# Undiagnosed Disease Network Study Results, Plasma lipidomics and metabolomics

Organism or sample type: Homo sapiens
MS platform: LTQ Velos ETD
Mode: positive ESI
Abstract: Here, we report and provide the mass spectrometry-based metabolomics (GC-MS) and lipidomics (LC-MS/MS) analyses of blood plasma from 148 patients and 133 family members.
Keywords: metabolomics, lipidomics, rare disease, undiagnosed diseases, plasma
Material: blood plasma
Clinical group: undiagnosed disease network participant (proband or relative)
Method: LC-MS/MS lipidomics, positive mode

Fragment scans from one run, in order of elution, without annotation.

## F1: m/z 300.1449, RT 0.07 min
mzs = [283.2318, 282.3389, 272.2676, 265.2972, 264.2557, 257.8442, 255.0562, 244.2610, 241.8580, 241.2236, 240.3029, 228.1981, 226.2005, 222.2292, 204.1154, 196.1627, 183.1643, 149.0947, 137.8776, 110.1119];
intensities = [69.1, 100.0, 5.4, 4.6, 24.9, 6.1, 5.2, 10.9, 8.6, 47.4, 29.2, 10.2, 5.8, 11.7, 6.0, 9.3, 20.1, 4.3, 9.3, 19.0];

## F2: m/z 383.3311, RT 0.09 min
mzs = [366.2430, 365.3410, 360.3026, 355.4015, 325.2599, 324.0091, 323.1897, 309.2481, 302.1925, 298.0508, 271.2372, 245.1758, 231.1913, 229.2528, 213.2544, 175.1372, 135.0841];
intensities = [11.8, 100.0, 6.9, 12.1, 6.7, 4.7, 16.9, 5.7, 5.3, 8.5, 6.4, 7.7, 5.1, 6.0, 5.6, 6.4, 4.2];

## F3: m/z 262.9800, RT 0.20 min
mzs = [245.1481, 235.0674, 203.0418, 180.9022, 178.9956, 165.0211, 146.1763, 132.1073, 129.0679, 123.1281, 104.9643];
intensities = [39.8, 11.8, 7.2, 13.3, 4.2, 14.8, 5.3, 100.0, 5.1, 4.3, 19.0];

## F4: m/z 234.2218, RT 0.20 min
mzs = [234.2216, 128.9535];
intensities = [100.0, 20.9];

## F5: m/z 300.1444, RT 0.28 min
mzs = [283.2007, 282.2128, 268.2606, 258.0923, 257.1171, 256.1613, 244.0900, 242.0927, 240.8798, 228.0309, 226.1842, 223.1045, 218.0910, 215.1350, 212.9077, 204.9081, 200.1313, 193.0890, 139.1516];
intensities = [100.0, 85.4, 11.0, 4.9, 8.9, 13.1, 4.5, 6.2, 9.3, 7.0, 14.6, 8.8, 11.7, 9.2, 10.1, 10.7, 11.1, 4.0, 13.7];

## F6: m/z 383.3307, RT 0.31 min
mzs = [366.2672, 365.3278, 341.0452, 339.1461, 328.2911, 324.9740, 323.9109, 323.0938, 301.2407, 299.0990, 297.9094, 295.1985, 289.2698, 285.1714, 281.1999, 271.2117, 257.2728, 254.2401, 247.2145, 243.3071, 225.1462, 211.1839, 199.2239, 173.1525, 161.1644, 157.2008, 121.0715];
intensities = [21.7, 100.0, 4.5, 11.5, 5.8, 14.4, 5.6, 13.6, 14.3, 11.1, 9.0, 5.9, 4.5, 8.3, 5.5, 9.0, 16.4, 10.3, 7.1, 5.4, 13.7, 7.3, 4.5, 8.9, 5.0, 26.6, 4.4];

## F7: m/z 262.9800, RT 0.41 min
mzs = [246.2384, 245.1464, 219.2327, 205.2369, 203.2191, 181.0952, 165.1213, 163.0316, 132.1142, 129.0069, 121.1573, 105.0192];
intensities = [4.9, 60.1, 6.1, 11.4, 7.0, 5.6, 6.3, 7.3, 100.0, 5.8, 5.8, 24.9];

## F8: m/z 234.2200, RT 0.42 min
mzs = [234.2216, 128.9535];
intensities = [100.0, 21.0];

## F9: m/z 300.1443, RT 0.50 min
mzs = [291.7770, 283.2616, 282.3463, 273.9323, 265.3234, 258.2675, 255.9940, 254.2755, 244.2826, 241.0011, 240.1699, 239.1184, 226.2739, 215.1836, 212.2600, 170.1503, 157.1939, 108.0033];
intensities = [11.9, 100.0, 59.6, 8.9, 11.7, 14.4, 8.0, 9.7, 9.3, 21.7, 15.1, 6.8, 5.2, 5.7, 12.0, 5.7, 9.7, 12.1];

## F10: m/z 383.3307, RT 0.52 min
mzs = [366.2671, 365.3138, 355.3593, 348.2903, 327.0814, 325.8002, 325.0453, 323.1078, 309.1129, 307.0321, 300.9668, 298.9359, 295.7185, 285.2591, 253.2245, 247.2537, 245.2962, 211.1753, 199.2013, 195.0284, 179.2319, 177.1815, 175.8527, 175.0574, 170.8365, 163.1746, 159.1597, 157.1623];
intensities = [17.6, 100.0, 9.7, 7.1, 7.2, 6.9, 18.6, 24.4, 9.0, 7.7, 30.1, 16.3, 8.0, 12.1, 10.7, 22.1, 7.0, 8.7, 9.6, 7.1, 9.6, 7.5, 9.2, 15.7, 16.0, 18.3, 8.4, 18.4];

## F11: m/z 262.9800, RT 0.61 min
mzs = [245.3037, 180.9945, 164.9361, 161.2091, 132.1342, 105.0160];
intensities = [37.2, 10.0, 8.4, 7.3, 100.0, 19.4];

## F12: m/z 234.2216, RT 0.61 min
mzs = [234.2217, 128.9536];
intensities = [100.0, 20.0];

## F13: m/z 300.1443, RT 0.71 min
mzs = [283.3239, 282.0493, 272.1143, 265.2253, 263.9482, 240.8716, 239.2848, 230.2157, 228.1327, 208.0453];
intensities = [100.0, 54.8, 11.1, 7.4, 10.3, 4.3, 12.3, 9.0, 6.2, 7.2];

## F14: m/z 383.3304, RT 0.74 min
mzs = [366.1816, 365.3279, 355.3466, 347.2451, 339.0165, 326.9252, 324.9969, 323.7036, 322.7890, 303.2826, 301.0853, 299.3086, 285.0553, 271.1924, 261.1296, 229.2350, 225.1712, 215.2411, 189.1865, 177.0916, 175.1137, 174.0669, 159.1903, 157.1433, 145.0739, 137.0916, 109.1469];
intensities = [21.4, 100.0, 16.2, 5.5, 8.8, 5.5, 12.3, 6.1, 11.9, 5.9, 13.7, 5.9, 10.2, 5.1, 7.0, 6.8, 6.6, 6.2, 6.1, 8.2, 7.1, 5.4, 6.8, 17.1, 8.4, 5.7, 5.7];

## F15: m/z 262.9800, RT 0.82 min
mzs = [245.2321, 235.0721, 181.0085, 165.2120, 133.0042, 132.0682, 129.1379, 121.0841, 104.9462];
intensities = [38.9, 5.9, 5.0, 6.1, 4.8, 100.0, 6.2, 5.5, 18.4];

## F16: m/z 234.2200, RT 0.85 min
mzs = [234.2215, 128.9534];
intensities = [100.0, 20.7];

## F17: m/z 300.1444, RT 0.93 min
mzs = [283.2573, 282.2130, 280.2426, 272.1794, 265.2718, 258.9671, 254.2645, 241.0590, 240.2301, 237.0566, 226.9072, 226.2473, 225.2214, 212.2156, 202.1058, 179.1652, 171.9562, 168.2062];
intensities = [75.1, 100.0, 9.5, 5.6, 15.9, 17.1, 10.5, 17.0, 14.6, 5.0, 5.1, 8.4, 6.5, 8.5, 4.9, 5.5, 5.3, 22.1];

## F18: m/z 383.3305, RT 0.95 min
mzs = [375.1131, 366.3553, 365.3725, 356.9213, 355.3019, 341.9796, 339.3625, 325.2441, 322.7552, 301.0251, 299.1754, 287.1197, 285.2398, 253.2149, 247.3050, 229.2378, 217.1208, 201.2419, 183.2345, 180.9792, 163.1844, 157.0806, 153.1027, 122.9828, 81.0838];
intensities = [7.7, 18.6, 100.0, 4.4, 6.3, 5.9, 8.0, 9.7, 26.7, 7.0, 13.1, 4.1, 9.0, 6.6, 9.6, 8.9, 4.0, 4.5, 4.3, 7.0, 9.0, 10.3, 4.1, 4.4, 5.3];

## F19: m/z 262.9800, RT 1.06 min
mzs = [245.2373, 205.1815, 181.0078, 133.0311, 132.1197, 105.0566];
intensities = [34.7, 8.0, 8.6, 4.5, 100.0, 13.8];

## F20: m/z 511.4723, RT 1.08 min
mzs = [502.9754, 494.5948, 493.9062, 493.2371, 485.0643, 479.3656, 468.0300, 467.0845, 455.3230, 452.7845, 451.1445, 449.4235, 448.5167, 439.7504, 429.9725, 429.0258, 427.1653, 426.0577, 408.0341, 391.3274, 381.2380, 369.0561, 362.2027, 329.3226, 311.2478, 244.9481, 129.1206, 110.9657];
intensities = [46.3, 17.4, 14.6, 9.2, 6.0, 8.5, 8.3, 12.8, 7.3, 18.0, 13.0, 6.5, 8.3, 9.0, 21.0, 68.3, 19.7, 25.6, 9.3, 14.4, 7.6, 14.0, 8.6, 72.9, 100.0, 9.6, 8.9, 12.2];

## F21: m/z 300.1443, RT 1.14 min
mzs = [284.8123, 283.1398, 282.1332, 265.2099, 261.9459, 258.8499, 258.1293, 256.0821, 254.2343, 242.0174, 240.9460, 240.1870, 230.0333, 226.1936, 224.1418, 210.2657, 208.0644, 184.1023, 164.9538, 127.0980];
intensities = [5.7, 100.0, 63.8, 6.3, 10.3, 14.0, 16.0, 12.4, 11.5, 12.3, 26.5, 20.9, 6.7, 10.7, 4.5, 6.0, 4.9, 7.1, 4.9, 7.8];

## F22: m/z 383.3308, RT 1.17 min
mzs = [366.0424, 365.2299, 355.2094, 347.7191, 338.1807, 327.1656, 323.1246, 301.0714, 298.9293, 285.2206, 281.0212, 247.2884, 239.2574, 191.1984, 175.0383, 173.1873, 171.0175, 165.1173, 163.1619, 157.1365, 133.0297, 132.0628, 97.0983];
intensities = [4.3, 100.0, 6.0, 8.3, 4.5, 12.9, 20.2, 15.5, 7.3, 8.3, 4.2, 15.4, 4.9, 5.2, 8.6, 4.1, 4.2, 4.3, 9.8, 11.5, 5.4, 4.4, 6.0];

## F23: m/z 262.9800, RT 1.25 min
mzs = [245.1865, 217.1890, 205.1370, 203.1245, 199.9266, 189.0828, 181.1133, 165.0004, 149.1653, 147.0606, 136.9075, 133.0705, 132.0882, 121.0975, 105.1079];
intensities = [69.4, 7.2, 7.7, 11.4, 4.6, 4.3, 12.1, 5.7, 10.1, 7.8, 4.4, 5.9, 100.0, 6.7, 26.9];

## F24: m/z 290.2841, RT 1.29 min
mzs = [273.8040, 273.1264, 272.2364, 258.1627, 245.2875, 232.2878, 206.0764, 205.1047, 200.2452, 169.0620, 138.9954, 81.0309];
intensities = [17.4, 100.0, 37.1, 5.7, 7.8, 4.8, 10.1, 11.9, 11.7, 7.0, 5.7, 4.3];

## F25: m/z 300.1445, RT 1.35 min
mzs = [283.1395, 272.8799, 259.0977, 255.2259, 254.2399, 247.1656, 240.8524, 240.1707, 232.8583, 229.1326, 214.9839, 212.1080, 210.2572, 200.1403, 195.1028, 186.1920, 180.9584, 167.9882, 128.9478];
intensities = [100.0, 8.8, 10.2, 17.0, 10.7, 6.5, 11.6, 5.4, 10.1, 8.7, 16.5, 6.5, 18.5, 5.4, 4.7, 8.2, 7.1, 8.2, 10.1];

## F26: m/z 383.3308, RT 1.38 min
mzs = [366.3434, 365.3997, 324.8568, 323.8786, 323.0228, 309.1975, 300.9487, 299.1161, 285.2988, 259.1790, 256.9797, 253.2807, 223.1020, 217.2625, 203.2298, 160.8411, 157.1259, 123.1546];
intensities = [13.5, 100.0, 7.0, 7.9, 12.3, 4.5, 15.8, 9.6, 5.2, 8.2, 8.2, 5.8, 4.8, 9.1, 7.3, 4.2, 5.6, 7.1];

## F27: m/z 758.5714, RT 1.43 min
mzs = [750.2674, 740.9935, 740.3718, 717.9831, 712.6768, 700.1700, 699.2213, 696.5339, 687.2313, 676.7757, 675.6476, 674.1050, 672.9836, 658.5871, 645.4275, 640.4874, 639.2728, 634.5410, 624.2411, 593.9499, 504.2097, 503.0224, 438.3394, 429.2255, 298.9977, 282.2070, 281.1251, 184.1842];
intensities = [9.9, 24.7, 12.5, 26.7, 11.1, 51.8, 49.0, 13.7, 11.2, 13.4, 24.8, 27.4, 66.6, 20.1, 15.3, 10.3, 9.9, 17.9, 11.5, 10.1, 23.2, 100.0, 11.8, 15.4, 30.0, 13.0, 48.2, 31.2];

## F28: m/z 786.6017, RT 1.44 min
mzs = [771.8161, 770.4446, 769.3358, 768.3842, 763.9211, 750.9836, 745.1638, 742.9030, 730.8460, 728.9901, 728.2231, 727.1416, 726.3358, 710.0465, 705.0836, 704.0250, 701.8491, 701.0562, 697.2537, 689.0026, 682.2921, 657.8341, 642.0377, 523.0576, 457.8871, 426.8849, 347.3275, 184.2103];
intensities = [12.6, 41.7, 19.2, 60.4, 12.8, 17.1, 17.4, 26.6, 14.4, 12.0, 28.2, 52.2, 55.2, 15.9, 100.0, 17.1, 20.5, 49.7, 14.3, 12.7, 24.9, 13.1, 13.0, 16.2, 16.6, 15.7, 16.6, 37.8];

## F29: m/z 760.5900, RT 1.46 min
mzs = [751.8224, 743.6835, 742.4997, 734.0608, 715.9572, 703.1988, 700.5668, 689.2895, 679.0952, 678.0157, 676.0508, 675.3818, 671.1688, 658.2047, 645.0331, 624.2444, 506.0560, 498.9723, 486.1606, 431.1183, 430.2171, 429.0063, 338.1119, 301.8260, 283.1700, 281.9718, 223.0889, 184.0372];
intensities = [42.7, 20.6, 17.7, 18.4, 35.2, 19.3, 44.0, 15.2, 100.0, 56.2, 15.3, 73.6, 38.5, 15.0, 17.1, 14.4, 17.3, 14.3, 22.0, 14.7, 16.0, 39.4, 16.1, 19.3, 29.4, 19.3, 15.5, 49.0];

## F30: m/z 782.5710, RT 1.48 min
mzs = [765.4866, 764.6902, 752.1040, 745.6802, 742.9296, 739.6777, 738.9401, 724.4139, 723.3360, 722.1719, 720.1877, 701.6227, 700.9156, 700.0280, 697.7930, 696.8957, 680.3530, 676.2565, 666.2912, 615.3013, 599.5408, 552.4232, 509.3408, 504.4290, 488.0760, 457.3541, 429.8925, 184.0532];
intensities = [39.2, 20.2, 26.7, 20.5, 31.8, 35.8, 50.2, 58.2, 53.3, 20.6, 25.0, 25.2, 75.0, 68.9, 53.2, 100.0, 16.7, 32.7, 38.5, 15.4, 24.1, 17.2, 15.2, 18.4, 19.5, 20.1, 17.3, 71.1];
